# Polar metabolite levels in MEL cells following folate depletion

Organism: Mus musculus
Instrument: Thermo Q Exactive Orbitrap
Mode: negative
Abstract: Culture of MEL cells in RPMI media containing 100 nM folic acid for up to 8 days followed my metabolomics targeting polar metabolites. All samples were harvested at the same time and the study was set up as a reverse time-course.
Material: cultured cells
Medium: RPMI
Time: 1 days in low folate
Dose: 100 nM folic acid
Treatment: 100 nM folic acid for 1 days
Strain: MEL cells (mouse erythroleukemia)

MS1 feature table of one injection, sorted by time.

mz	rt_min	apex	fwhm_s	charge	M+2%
146.966	4.36	4.7e4	100	-	-
260.929	4.36	3.9e4	50	-	-
153.020	4.36	3.7e4	22	-	-
199.955	4.36	2.5e4	13	-	-
128.036	4.39	3.8e5	99	-	-
220.937	4.39	7.9e4	146	-	-
134.009	4.39	5.4e4	23	-	-
268.237	4.39	4.1e4	28	-	-
220.179	4.39	3.2e4	7	-	-
140.072	4.39	3.2e4	19	-	-
126.056	4.39	3.0e4	25	-	-
136.020	4.41	1.0e5	28	-	-
220.147	4.41	4.4e4	190	-	-
257.925	4.41	3.4e4	98	-	-
272.884	4.41	2.9e4	10	-	-
177.041	4.43	8.7e4	42	-	-
215.013	4.43	4.5e4	57	-	-
392.121	4.43	3.9e4	39	-	-
192.104	4.43	3.2e4	16	-	-
323.151	4.43	2.9e4	69	-	-
240.086	4.46	1.4e5	45	-	-
125.901	4.46	8.7e4	7	-	-
200.003	4.46	3.3e4	17	-	-
308.297	4.46	2.5e4	13	-	-
155.047	4.48	6.8e4	34	-	-
306.030	4.48	5.0e4	23	-	-
141.007	4.48	4.4e4	34	-	-
237.150	4.48	2.6e4	42	-	-
137.967	4.48	2.5e4	20	-	-
139.939	4.48	2.5e4	7	-	-
134.048	4.51	2.9e5	36	-	-
277.019	4.51	1.7e5	10	-	-
296.101	4.51	1.4e5	25	-	-
221.094	4.51	4.3e4	19	-	-
116.983	4.51	3.9e4	89	-	-
130.034	4.53	3.6e4	28	-	-
244.131	4.53	2.7e4	15	-	-
100.012	4.53	2.6e4	15	-	-
85.005	4.56	6.5e4	38	-	-
303.201	4.56	4.0e4	98	-	-
144.103	4.58	7.0e4	26	-	-
92.975	4.58	6.9e4	22	-	-
168.054	4.58	6.9e4	16	-	-
227.166	4.58	4.1e4	88	-	-
137.987	4.58	4.0e4	168	-	-
212.166	4.58	3.6e4	29	-	-
148.034	4.58	3.1e4	12	-	-
310.903	4.60	4.2e5	13	-	-
370.870	4.60	3.5e5	17	-	-
135.945	4.60	3.2e5	77	-	-
154.948	4.60	2.3e5	9	-	-
292.892	4.60	2.2e5	13	-	-
173.958	4.60	1.8e5	6	-	-
163.063	4.60	1.4e5	6	-	-
430.837	4.60	1.2e5	12	-	-
254.907	4.60	9.8e4	12	-	-
172.063	4.60	4.6e4	19	-	-
245.077	4.60	3.5e4	23	-	-
241.182	4.60	3.3e4	65	-	-
358.065	4.60	3.1e4	10	-	-
215.068	4.60	2.9e4	13	-	-
258.987	4.60	2.7e4	16	-	-
279.086	4.63	1.0e5	20	-	-
411.043	4.63	1.0e5	22	-	-
164.058	4.63	8.0e4	20	-	-
295.996	4.63	3.3e4	13	-	-
395.391	4.63	3.2e4	110	-	-
253.020	4.63	2.9e4	13	-	-
213.114	4.63	2.7e4	19	-	-
255.088	4.63	2.5e4	14	-	-
130.051	4.65	4.6e5	9	-	-
210.987	4.65	1.4e5	19	-	-
395.048	4.65	7.4e4	38	-	-
443.069	4.65	3.5e4	20	-	-
250.979	4.68	7.2e4	30	-	-
389.018	4.68	7.0e4	23	-	-
162.013	4.68	4.7e4	44	-	-
168.955	4.68	4.7e4	28	-	-
455.161	4.68	4.1e4	15	-	-
207.140	4.68	3.7e4	19	-	-
320.957	4.68	3.2e4	20	-	-
421.045	4.68	2.6e4	17	-	-
175.025	4.70	4.0e5	73	-	-
287.042	4.70	2.8e5	28	-	-
149.046	4.70	2.6e5	29	-	-
381.033	4.70	1.1e5	23	-	-
288.930	4.70	1.1e5	23	-	-
125.900	4.70	9.2e4	16	-	-
243.052	4.70	7.8e4	22	-	-
477.054	4.70	5.7e4	20	-	-
515.197	4.70	4.4e4	26	-	-
139.002	4.70	4.3e4	28	-	-
266.953	4.70	3.7e4	12	-	-
226.961	4.70	3.3e4	9	-	-
804.583	4.70	3.2e4	23	-	-
145.984	4.70	2.6e4	22	-	-
168.082	4.73	6.9e4	222	-	-
301.142	4.73	3.5e4	17	-	-
74.033	4.73	3.1e4	19	-	-
300.988	4.73	2.9e4	12	-	-
